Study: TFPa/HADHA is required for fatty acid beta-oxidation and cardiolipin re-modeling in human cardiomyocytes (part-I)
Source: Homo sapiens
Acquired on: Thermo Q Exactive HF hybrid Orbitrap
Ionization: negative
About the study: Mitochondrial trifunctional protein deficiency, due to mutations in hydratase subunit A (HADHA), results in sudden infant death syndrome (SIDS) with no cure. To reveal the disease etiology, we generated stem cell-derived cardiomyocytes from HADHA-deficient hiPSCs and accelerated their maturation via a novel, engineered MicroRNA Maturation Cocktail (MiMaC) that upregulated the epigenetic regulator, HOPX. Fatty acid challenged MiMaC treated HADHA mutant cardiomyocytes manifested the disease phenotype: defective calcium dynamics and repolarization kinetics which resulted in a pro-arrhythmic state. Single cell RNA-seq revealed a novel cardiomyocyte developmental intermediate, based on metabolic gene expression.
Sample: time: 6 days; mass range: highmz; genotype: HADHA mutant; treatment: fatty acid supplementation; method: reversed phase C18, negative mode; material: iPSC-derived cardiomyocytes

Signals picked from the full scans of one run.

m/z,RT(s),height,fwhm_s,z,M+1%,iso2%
1535.9810,37,7.0e4,3,1,94,80
1911.2332,37,2.4e4,2,1,148,-
1546.0095,37,2.4e4,2,1,91,46
1875.2557,37,4.6e4,2,1,120,71
1560.0252,37,3.3e4,2,1,107,56
1438.8161,72,4.6e4,2,1,74,33
1416.8339,72,3.6e4,2,1,76,33
1589.0467,100,1.8e4,2,1,100,72
1241.7317,186,2.2e4,3,1,62,18
1442.0254,186,2.8e4,2,-,-,-
1466.9874,186,2.3e4,2,-,-,-
1217.7703,186,1.7e4,2,1,73,-
1360.0171,186,8.5e4,2,1,80,35
1366.0367,186,4.0e4,2,1,85,40
1262.0414,186,2.8e4,2,1,86,56
1377.9889,186,2.6e4,2,-,-,-
1318.0068,186,2.6e4,2,1,80,-
1271.9970,186,1.9e4,2,1,91,40
1278.0134,186,1.4e5,2,1,80,38
1284.0304,186,1.1e5,1,1,81,36
1202.0282,186,9.1e4,1,1,86,39
1584.2673,186,4.2e4,2,1,105,57
1502.2641,186,3.4e4,1,1,101,55
1324.0251,186,3.3e4,2,1,78,40
1295.9867,186,2.8e4,2,1,80,71
1383.9766,186,2.5e4,2,1,80,36
1508.2811,186,2.5e4,1,1,99,55
1443.0291,186,2.4e4,2,1,41,-
1242.0203,186,2.3e4,2,1,80,39
1666.2749,186,2.3e4,1,1,95,63
1354.0031,186,1.8e4,2,1,93,46
1213.9842,186,1.8e4,2,1,81,71
1590.2846,187,2.6e4,1,1,92,47
1378.9912,187,2.1e4,2,1,127,76
1389.9940,187,2.1e4,2,1,83,43
1465.9837,187,2.7e4,2,-,-,-
1690.2342,187,2.1e4,1,1,86,-
1215.6296,199,4.5e4,1,1,97,46
1209.5460,199,2.4e4,3,1,85,-
1809.7031,199,2.1e4,3,-,-,-
1247.3231,199,2.0e4,1,1,68,30
1517.5004,199,1.8e4,1,1,88,-
1874.7705,200,2.2e4,2,-,-,-
1219.6558,200,4.3e4,2,1,86,-
1871.7611,201,5.7e4,2,1,120,74
1221.6620,201,1.8e4,2,-,-,-
1785.7235,201,2.4e4,3,1,116,80
1517.4999,201,2.3e4,1,1,95,36
1247.3227,201,2.0e4,1,1,70,33
1564.0120,217,3.5e4,2,1,74,40
1585.9957,217,2.9e4,2,1,99,83
1540.0140,217,2.2e4,2,1,80,43
1612.0088,217,2.0e4,2,1,76,105
1561.9963,217,2.1e4,2,1,99,-
1271.6878,220,1.9e4,2,1,73,32
1249.7081,220,7.6e4,2,1,67,25
1225.6641,220,3.0e4,2,1,66,58
1331.7131,220,2.1e4,2,1,65,26
1213.7465,223,3.3e4,2,1,72,27
1472.3472,225,2.6e4,2,2,170,-
1835.6485,225,2.2e4,2,1,115,-
1277.6754,225,3.8e4,2,-,-,-
1294.6504,225,3.4e4,3,1,52,45
1616.0480,225,2.4e4,2,1,101,58
1719.8602,225,2.0e4,2,1,127,91
1219.6972,226,1.5e5,2,1,66,26
1301.7007,226,6.9e4,2,1,64,28
1249.6806,226,6.3e4,2,1,67,22
1291.6745,226,6.1e4,2,1,68,62
1337.6990,226,5.1e4,2,1,66,27
1271.6642,226,3.8e4,3,1,69,40
1331.6858,226,3.4e4,2,1,73,43
1397.7240,226,2.8e4,2,1,68,31
1313.6529,226,2.5e4,3,1,73,49
1267.6262,226,2.3e4,2,1,59,78
1318.6881,226,2.3e4,2,1,66,32
1516.8422,226,2.2e4,2,-,-,-
1207.6277,226,2.0e4,2,1,79,-
1373.6838,226,1.7e4,3,1,67,70
1640.0462,226,6.0e4,2,1,95,51
1994.2133,226,5.2e4,2,1,122,78
1255.6941,226,1.4e5,2,1,67,29
1236.6850,226,9.6e4,2,1,81,32
1972.2294,226,4.7e4,2,1,106,66
1231.6537,226,4.3e4,2,1,69,-
1662.0294,226,4.3e4,2,1,116,65
1241.6763,226,2.4e4,2,1,74,41
1253.6313,226,1.9e4,2,1,46,-
1638.0303,226,1.9e4,2,1,110,-
1278.6772,226,2.6e4,3,1,47,40
1573.4628,226,2.2e4,2,2,98,-
1353.6697,226,1.9e4,3,1,77,-
1517.8440,226,1.8e4,3,1,48,-
1513.9948,230,1.9e4,2,1,95,60
1259.7281,230,1.7e4,3,-,-,-
1492.0153,230,2.5e4,2,1,86,40
1593.0489,231,1.2e5,2,-,-,-
1614.0275,231,1.1e5,2,1,94,-
1542.0300,231,9.6e4,2,1,93,50
1564.0120,231,9.0e4,2,1,95,-
1650.0036,231,2.6e4,2,-,-,-
1697.0398,231,2.2e4,2,-,-,-
1671.9866,231,2.4e4,2,1,99,-
1628.0299,231,2.1e4,2,1,91,-
1699.0086,231,2.2e4,2,1,128,-
1643.0635,231,2.0e4,3,-,-,-
1696.0365,231,2.0e4,2,-,-,-
1640.0445,232,5.4e4,4,1,98,-
1666.0636,233,3.1e4,2,1,88,66
1644.0806,233,3.5e4,2,1,102,48
1638.0258,233,2.4e4,2,1,94,-
1540.0095,233,2.3e4,2,1,79,-
1701.0244,233,2.2e4,4,-,-,-
1518.0293,233,3.6e4,2,1,83,43
1698.0456,233,2.9e4,2,1,97,-
1674.0134,234,4.2e4,3,1,94,-
1642.0475,234,3.3e4,5,-,-,-
1235.7282,234,2.3e4,3,1,65,28
1588.0080,234,6.5e4,2,1,103,-
1673.0341,234,3.9e4,2,-,-,-
1730.0426,234,3.0e4,2,1,87,44
1643.0283,234,2.7e4,2,-,-,-
1663.9982,234,2.5e4,2,1,96,-
1724.0239,234,2.3e4,3,1,98,69
1583.0072,234,2.1e4,2,1,53,-
1384.9208,234,2.0e4,2,1,90,64
1579.0253,234,2.0e4,2,-,-,-
1716.0255,234,1.8e4,3,-,-,-
1648.0325,234,9.8e4,2,1,93,57
1623.9837,234,7.8e4,2,1,98,87
1651.0039,234,6.7e4,2,-,-,-
1580.0343,234,6.5e4,2,1,85,52
1602.0095,234,4.8e4,2,1,92,71
1670.0075,234,3.2e4,2,1,94,-
1685.9735,234,2.1e4,3,1,100,-
1732.9880,234,1.8e4,2,1,101,68
1609.9886,234,1.7e4,2,1,72,-
1694.0133,234,1.7e4,3,1,93,86
1612.0061,234,2.5e4,2,1,101,-
1672.0287,234,4.6e4,2,-,-,-
1702.0416,235,3.4e4,8,1,98,-
1407.0094,235,2.9e4,2,1,79,43
1223.7297,236,1.7e4,3,1,62,27
1709.9762,236,2.6e4,5,1,93,85
1789.0523,236,2.3e4,2,-,-,-
1676.0243,236,6.4e4,2,1,90,-
1734.0302,236,3.3e4,2,-,-,-
1493.0080,237,4.9e4,2,1,88,42
1793.9565,237,1.7e4,3,-,-,-
1666.0301,238,1.3e5,2,1,86,-
1688.0100,238,6.2e4,3,1,94,71
1835.9949,238,4.4e4,2,1,94,68
1753.9941,238,3.4e4,2,1,86,97
1857.9703,238,3.2e4,3,1,93,67
1877.9830,238,3.1e4,3,1,94,107
1817.9799,238,3.1e4,3,1,94,-
1771.9684,238,2.2e4,3,1,100,89
1918.0011,238,2.0e4,3,1,102,101
1795.9834,238,9.4e4,3,1,105,93
1760.0083,238,8.3e4,2,1,101,61
1842.0111,238,4.9e4,3,1,84,63
1902.0380,238,4.4e4,2,1,103,65
1735.0223,238,3.7e4,3,1,94,96
1609.0376,238,2.6e4,2,1,97,-
1905.0118,238,2.4e4,3,-,-,-
1855.9497,238,2.1e4,3,-,-,-
1815.0201,238,5.4e4,2,1,79,48
1551.9951,238,3.3e4,2,1,93,50
1713.0131,238,2.9e4,3,-,-,-
1896.0201,238,2.9e4,3,1,102,63
1875.9681,238,1.7e4,3,-,-,-
1871.9696,238,1.7e4,2,1,109,-
1714.0261,239,1.2e5,3,1,93,-
1678.0404,239,6.7e4,5,1,99,-
1825.0111,239,3.6e4,4,-,-,-
1470.9265,239,3.3e4,2,1,85,43
1845.0057,239,2.2e4,5,-,-,-
1906.0045,239,2.1e4,3,-,-,-
1782.0061,239,1.9e4,4,-,-,-
1863.0107,239,1.9e4,2,1,94,96
1448.9443,239,1.9e4,2,1,102,39
1846.0453,239,6.5e4,2,1,107,-
1883.9919,239,2.0e4,4,1,90,62
1786.0288,239,3.2e4,3,1,115,-
1862.0051,239,2.0e4,3,-,-,-
1906.9946,239,1.8e4,3,1,86,-
1496.9399,240,3.3e4,2,1,79,-
1840.0230,240,2.6e4,3,1,80,-
1826.0149,240,2.4e4,8,-,-,-
1578.0099,240,3.3e4,2,1,83,84
1474.9601,240,2.6e4,2,1,80,-
1813.0409,240,9.0e4,4,1,62,27
1895.0432,240,3.7e4,4,1,53,-
1910.0045,240,2.3e4,5,1,81,65
1642.0379,240,2.2e4,5,-,-,-
1850.0174,241,6.9e4,4,1,74,42
1823.0468,241,4.4e4,3,1,70,-
1858.0440,241,4.2e4,3,-,-,-
1756.0968,241,3.7e4,2,1,105,64
1949.0498,241,3.3e4,3,-,-,-
1870.0193,241,2.3e4,5,-,-,-
1570.0579,241,1.1e5,2,1,77,-
1594.0569,241,9.6e4,2,1,102,-
1733.0936,241,9.6e4,2,1,54,26
1866.0432,241,9.3e4,3,1,93,71
1806.0261,241,5.8e4,3,1,94,77
1768.3625,241,5.5e4,2,1,101,57
1955.0684,241,5.3e4,3,1,65,39
1209.7258,241,5.0e4,2,1,83,-
1889.0294,241,5.0e4,3,1,76,-
1223.7420,241,3.2e4,2,1,68,-
1624.0843,241,3.1e4,2,-,-,-
1546.0417,241,2.8e4,2,1,68,22
1845.9998,241,2.7e4,1,-,-,-
1582.0501,241,2.5e4,2,1,93,68
1930.0147,241,2.4e4,4,1,86,-
1827.0170,241,2.1e4,6,1,109,-
1811.0589,241,2.1e4,3,-,-,-
1768.7041,241,2.1e4,2,-,-,-
1573.0669,241,1.9e4,2,-,-,-
1935.0216,241,1.8e4,2,-,-,-
1970.0308,241,1.7e4,3,1,101,73
1769.3088,241,4.9e4,2,-,-,-
1768.4459,241,2.4e4,1,3,229,-
1728.0558,241,8.6e4,3,1,113,86
1812.0387,241,8.5e4,3,-,-,-
1948.0447,241,3.0e4,3,-,-,-
1809.0341,241,2.8e4,4,1,91,-
1940.0496,241,2.0e4,3,1,105,-
1694.0543,241,1.2e5,6,1,52,-
1875.0517,241,8.8e4,3,1,69,36
1732.0887,241,8.8e4,2,-,-,-
1848.0140,241,8.2e4,3,1,105,-
1623.0845,241,7.3e4,2,-,-,-
1767.7845,241,5.2e4,2,-,-,-
1888.0259,241,5.2e4,3,-,-,-
1954.0640,241,4.9e4,3,-,-,-
1572.0651,241,4.5e4,2,-,-,-
1859.0453,241,4.4e4,3,1,59,-
1618.0406,241,4.0e4,4,-,-,-
1869.0421,241,3.1e4,4,-,-,-
1542.0265,241,3.1e4,2,1,95,87
1769.4507,241,2.6e4,2,1,74,-
1950.0513,241,2.4e4,3,1,47,-
1891.0229,241,2.3e4,4,-,-,-
1663.0715,241,2.3e4,3,1,64,-
1661.0813,241,2.2e4,4,-,-,-
1932.0136,241,2.2e4,4,-,-,-
1780.0531,241,2.0e4,3,1,91,-
1234.7391,241,2.0e4,2,1,93,-
1914.0225,241,1.7e4,5,-,-,-
1518.0271,242,5.5e4,2,1,77,43
1626.0045,242,1.8e4,3,-,-,-
1897.0398,242,1.7e4,4,1,106,-
1617.0248,242,2.9e4,4,-,-,-
1662.0734,242,2.8e4,3,-,-,-
1476.9741,242,2.0e4,2,1,112,-
1579.9820,242,1.9e4,2,-,-,-
1933.0078,242,1.9e4,5,1,94,-
1892.0167,242,1.8e4,3,1,71,-
1816.0727,242,9.2e4,2,1,99,67
1894.0408,242,3.5e4,4,-,-,-
1871.0145,242,2.0e4,5,-,-,-
1853.0300,242,2.0e4,4,-,-,-
1627.0177,242,1.7e4,3,-,-,-
1786.0611,242,3.1e4,3,1,111,91
1498.9537,242,2.8e4,3,1,87,50
1726.0390,242,2.1e4,3,1,97,-
1558.0707,243,1.3e5,2,1,104,50
1640.0831,243,3.6e4,2,1,100,65
1763.0226,243,3.2e4,8,-,-,-
1696.0704,243,3.1e4,5,-,-,-
1824.0262,243,2.5e4,3,-,-,-
1616.0275,243,1.7e4,2,-,-,-
1643.0423,243,4.9e4,3,-,-,-
1472.0723,243,3.0e4,2,1,92,46
1665.0180,243,2.7e4,3,-,-,-
1737.0180,243,2.6e4,2,1,111,-
1767.0624,243,1.1e5,2,-,-,-
1619.0491,243,3.1e4,5,-,-,-
1584.0854,243,1.8e4,2,-,-,-
1534.0734,244,4.0e4,2,1,85,-
1642.0359,244,1.8e4,2,-,-,-
1713.0145,244,2.0e4,3,-,-,-
1277.7365,246,1.8e4,3,1,70,-
1244.7585,248,2.0e4,3,1,44,14
1682.0753,248,4.5e4,2,-,-,-
1585.0839,248,2.6e4,2,1,55,-
1684.0910,248,3.4e4,3,-,-,-
1243.7606,248,3.2e4,3,-,-,-
1618.0567,248,3.0e4,2,-,-,-
1731.0868,248,1.8e4,3,1,90,-
1622.0956,248,3.2e4,2,1,85,51
1652.0233,248,2.4e4,2,1,97,-
1658.0775,248,5.0e4,2,1,96,52
1680.0664,248,3.8e4,3,1,106,-
1606.0362,248,3.0e4,2,1,85,-
1544.0406,248,2.9e4,2,1,88,-
1707.0823,248,2.1e4,3,1,131,-
1566.0247,248,1.9e4,2,1,97,-
1546.0591,248,7.6e4,2,1,95,41
1496.0433,248,5.9e4,2,1,81,-
1608.0574,248,5.8e4,2,1,98,57
1630.0398,248,5.7e4,2,1,94,86
1568.0403,248,5.5e4,2,1,85,74
1498.0872,248,5.3e4,2,1,94,42
1572.0753,248,4.8e4,2,1,89,42
1560.0906,248,4.1e4,2,1,95,48
1594.0576,248,3.8e4,2,1,82,-
1619.0579,248,3.3e4,2,1,71,-
1654.0389,248,3.2e4,3,-,-,-
1644.0778,248,3.1e4,2,1,94,67
1685.0973,248,3.0e4,2,1,45,-
1583.0587,248,2.6e4,3,1,125,-
1557.0434,248,2.1e4,3,1,88,-
1530.0838,248,1.9e4,2,1,88,-
1592.0426,248,1.8e4,2,-,-,-
1517.0112,248,1.7e4,2,-,-,-
1242.7787,249,4.4e4,2,-,-,-
1494.0282,249,3.1e4,2,1,85,-
1628.0153,249,2.4e4,3,1,96,-
1448.0710,249,9.2e4,2,1,73,42
1241.7752,249,6.9e4,3,-,-,-
1518.0233,249,4.5e4,2,1,81,-
1524.1053,249,3.4e4,2,1,79,-
1446.0525,249,2.5e4,2,1,79,-
1516.0079,249,2.4e4,2,-,-,-
1475.0303,249,1.8e4,2,1,93,49
1425.0173,249,3.5e4,2,1,65,30
1479.7059,249,3.5e4,2,1,94,44
1335.7018,249,3.0e4,2,1,84,-
1367.6879,250,1.7e4,2,1,85,40
1285.6850,250,7.4e4,2,1,73,33
1361.7175,250,3.0e4,2,1,76,38
1398.7060,250,2.1e4,2,1,44,-
1397.7015,250,2.4e4,3,-,-,-
1781.7295,251,5.6e4,2,1,116,66
1771.7011,251,1.2e5,2,1,119,103
1423.7151,251,4.8e4,2,1,89,40
1797.7308,251,3.5e4,2,1,131,99
1387.7955,251,1.8e4,3,1,91,35
1717.9052,251,4.9e4,2,1,98,50
1505.7209,251,6.0e4,2,1,86,38
1849.8663,251,2.8e4,2,1,125,69
1451.0333,252,2.9e4,2,1,85,36
1237.6969,252,8.1e4,3,1,75,68
1393.7047,252,6.2e4,2,1,75,38
1247.7246,252,9.5e4,3,1,63,25
1647.0834,252,7.8e4,2,1,45,-
1201.7183,252,5.9e4,3,1,85,-
1618.0792,252,5.0e4,2,1,88,76
1772.1092,252,4.1e4,3,-,-,-
1668.0613,252,3.8e4,1,-,-,-
1329.7282,252,2.8e4,3,1,71,-
1542.0457,252,2.8e4,3,1,65,-
1641.0701,252,2.3e4,3,-,-,-
1643.0868,252,2.1e4,3,-,-,-
1544.8702,252,2.1e4,3,1,84,-
1795.0954,252,1.8e4,3,-,-,-
1265.7122,252,1.7e4,4,1,56,-
1586.0124,252,2.3e4,2,-,-,-
1976.2567,253,1.3e5,2,1,113,72
1773.1146,253,4.1e4,3,1,55,23
1264.7166,253,2.9e4,4,-,-,-
1642.0791,253,2.7e4,3,-,-,-
1598.0890,253,1.4e5,2,1,102,51
1594.0508,253,6.6e4,3,1,71,46
1560.0591,253,6.4e4,3,-,-,-
1386.9354,253,5.7e4,3,1,96,60
1567.0597,253,5.2e4,2,1,136,87
1547.8399,253,4.5e4,2,1,108,42
1548.3127,253,4.0e4,2,1,92,38
1343.7437,253,3.6e4,3,1,70,29
1283.7226,253,2.9e4,3,1,85,43
1621.0843,253,2.7e4,4,1,130,96
1520.0410,253,2.6e4,2,1,101,-
1272.8500,253,2.3e4,3,1,85,-
1587.0190,253,2.2e4,2,1,66,-
1766.0824,253,2.2e4,3,-,-,-
1676.0502,253,2.1e4,3,1,92,-
1690.9988,253,1.8e4,3,1,49,-
1652.0617,253,1.4e5,2,1,96,54
1583.0502,253,4.7e4,3,1,89,-
1669.0482,253,3.4e4,3,-,-,-
1734.0697,253,3.4e4,3,-,-,-
1638.0467,253,3.1e4,3,1,94,-
1581.0361,253,2.7e4,3,1,96,-
1756.1175,253,2.6e4,3,1,110,69
1297.8767,253,2.5e4,2,1,72,48
1673.1042,253,2.4e4,3,-,-,-
1736.0761,253,2.2e4,3,-,-,-
1579.9754,253,2.1e4,4,-,-,-
1577.0854,253,2.0e4,3,1,91,94
1533.0418,253,2.0e4,3,1,113,91
1759.0644,253,1.8e4,2,1,58,-
1649.9929,253,1.8e4,2,-,-,-
1750.0625,253,1.8e4,3,1,124,-
1679.0625,253,1.7e4,4,-,-,-
1474.0869,253,8.3e4,3,1,90,43
1764.0764,253,4.0e4,3,-,-,-
